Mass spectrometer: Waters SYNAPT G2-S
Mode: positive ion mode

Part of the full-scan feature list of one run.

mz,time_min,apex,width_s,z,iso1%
104.002,0.10,4.8e2,7,-,-
140.956,0.12,3.9e2,4,-,-
192.156,0.12,3.1e2,5,-,-
161.007,0.15,3.7e2,13,-,-
172.128,0.15,1.7e2,10,-,-
158.968,0.17,1.8e2,6,-,-
114.958,0.18,3.2e2,8,-,-
133.921,0.18,2.5e2,7,-,-
195.995,0.18,1.5e2,6,-,-
125.102,0.18,1.2e2,6,-,-
142.960,0.18,1.1e2,9,-,-
157.079,0.20,6.1e2,10,-,-
191.914,0.20,2.4e2,12,-,-
261.131,0.20,1.7e2,5,-,-
176.980,0.22,2.8e2,6,-,-
92.994,0.22,2.4e2,10,-,-
274.879,0.22,1.2e2,21,-,-
137.982,0.26,4.8e2,13,-,-
98.962,0.26,1.8e2,10,-,-
194.906,0.26,1.3e2,6,-,-
131.998,0.26,1.1e2,18,-,-
120.006,0.28,2.6e2,9,-,-
158.969,0.28,1.9e2,19,-,-
230.886,0.29,2.5e2,10,-,-
214.139,0.29,1.8e2,9,-,-
88.007,0.29,1.3e2,12,-,-
114.085,0.31,2.1e2,16,-,-
158.092,0.31,1.8e2,8,-,-
317.053,0.31,1.8e2,12,-,-
429.252,0.31,1.0e2,10,-,-
219.056,0.33,2.5e2,4,-,-
136.071,0.33,2.5e2,20,-,-
122.054,0.33,2.3e2,16,-,-
142.956,0.33,2.2e2,10,-,-
114.963,0.33,2.0e2,12,-,-
246.861,0.33,1.8e2,3,-,-
93.968,0.33,1.6e2,15,-,-
95.967,0.35,4.1e2,6,-,-
145.949,0.35,1.8e2,5,-,-
197.123,0.35,1.3e2,9,-,-
193.930,0.36,3.1e2,9,-,-
182.026,0.36,2.0e2,11,-,-
88.947,0.36,1.8e2,13,-,-
181.102,0.36,1.2e2,12,-,-
112.964,0.38,1.4e2,13,-,-
90.971,0.38,1.3e2,9,-,-
99.963,0.39,3.2e2,17,-,-
162.933,0.39,3.2e2,26,-,-
195.119,0.39,2.5e2,10,-,-
176.980,0.41,2.5e2,7,-,-
168.994,0.41,2.5e2,15,-,-
136.916,0.41,1.9e2,17,-,-
98.980,0.41,1.9e2,18,-,-
124.950,0.41,1.4e2,7,-,-
232.943,0.41,1.3e2,10,-,-
149.019,0.43,3.5e2,31,-,-
138.966,0.43,3.0e2,19,-,-
183.091,0.43,1.8e2,8,-,-
180.944,0.43,1.8e2,12,-,-
137.091,0.43,1.0e2,8,-,-
105.027,0.46,4.0e2,7,-,-
281.103,0.46,3.4e2,13,-,-
186.919,0.46,1.3e2,10,-,-
219.053,0.48,3.7e2,7,-,-
141.978,0.48,3.7e2,8,-,-
191.914,0.48,1.9e2,8,-,-
140.956,0.48,1.7e2,13,-,-
284.295,0.50,3.4e2,9,-,-
197.126,0.50,2.1e2,10,-,-
207.983,0.50,1.0e2,5,-,-
156.038,0.51,6.0e2,7,-,-
173.074,0.51,4.3e2,20,-,-
413.273,0.51,3.1e2,5,-,-
96.965,0.51,1.5e2,16,-,-
136.107,0.51,1.1e2,8,-,-
156.957,0.53,4.1e2,5,-,-
188.985,0.53,1.6e2,7,-,-
145.030,0.53,1.9e2,12,-,-
82.007,0.53,1.0e2,6,-,-
154.977,0.54,4.3e2,24,-,-
302.083,0.54,2.7e2,10,-,-
168.949,0.54,2.0e2,6,-,-
159.112,0.54,1.2e2,5,-,-
317.053,0.54,1.2e2,7,-,-
112.961,0.56,2.0e2,12,-,-
179.103,0.56,1.9e2,8,-,-
209.981,0.56,1.6e2,5,-,-
142.955,0.57,2.9e2,5,-,-
229.139,0.57,2.8e2,11,-,-
214.915,0.59,5.0e2,16,-,-
182.958,0.59,3.6e2,8,-,-
176.980,0.59,2.5e2,5,-,-
163.034,0.60,2.9e2,17,-,-
174.124,0.60,1.9e2,7,-,-
92.960,0.60,1.5e2,34,-,-
98.977,0.60,2.2e2,12,-,-
109.963,0.60,2.1e2,14,-,-
96.932,0.60,1.3e2,11,-,-
230.955,0.60,1.2e2,7,-,-
246.864,0.61,1.2e2,7,-,-
